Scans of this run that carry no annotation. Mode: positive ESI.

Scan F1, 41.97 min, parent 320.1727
low, up to 5%: 285.9362
mid, 5 to 25%: 118.0603,130.9878,173.1120,178.8604,187.9398,202.9056,220.9697
high, 25 to 60%: 131.0410,187.8718,198.9381
top, over 60%: 220.9195

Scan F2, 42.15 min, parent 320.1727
low, up to 5%: 150.8736,209.2604
mid, 5 to 25%: 100.9481,104.9949,144.9216,149.1227,152.9492,152.9833,160.9038,162.8610,188.9086,204.9023,234.0761,270.9075,296.7946,316.0797
high, 25 to 60%: 114.9405,125.0581,148.1181,214.8638
top, over 60%: 112.9659

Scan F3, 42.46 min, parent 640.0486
low, up to 5%: 119.9361,126.0493,134.8951,136.0144,196.9509,293.1834,300.1725,350.0967,368.3441
mid, 5 to 25%: 247.8686,389.6836,395.7983,422.1644,476.8685,586.6282,607.1232,627.5139
high, 25 to 60%: 137.0574
top, over 60%: 136.0632

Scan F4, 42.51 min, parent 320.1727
low, up to 5%: 141.0675,142.9845,173.2036,213.0633,230.9795
mid, 5 to 25%: 110.9876,131.0927,132.8947,160.9077,161.1356,198.9403,202.9734,203.0072,203.0734,238.8788,257.8614
high, 25 to 60%: 140.9047,162.9041
top, over 60%: 202.9025

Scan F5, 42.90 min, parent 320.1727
low, up to 5%: 119.1475,153.0896,303.3579
mid, 5 to 25%: 140.9632,155.0365,162.9049,164.9781,170.0564,172.8677,178.9093,184.9172,193.1860,202.9120,270.1072
high, 25 to 60%: 111.8705,152.8992,178.8437,222.8826
top, over 60%: 101.0431,118.9686

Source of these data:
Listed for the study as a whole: mouse, rat, dog, Homo sapiens
MS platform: 6530 QTOF
Material: liver microsomes
Time: 4 hours
Dataset: sildenafil 5 species in vitro 4 hours data.
Tags: sildeanfil, meatoblism, 5 speicis
Repository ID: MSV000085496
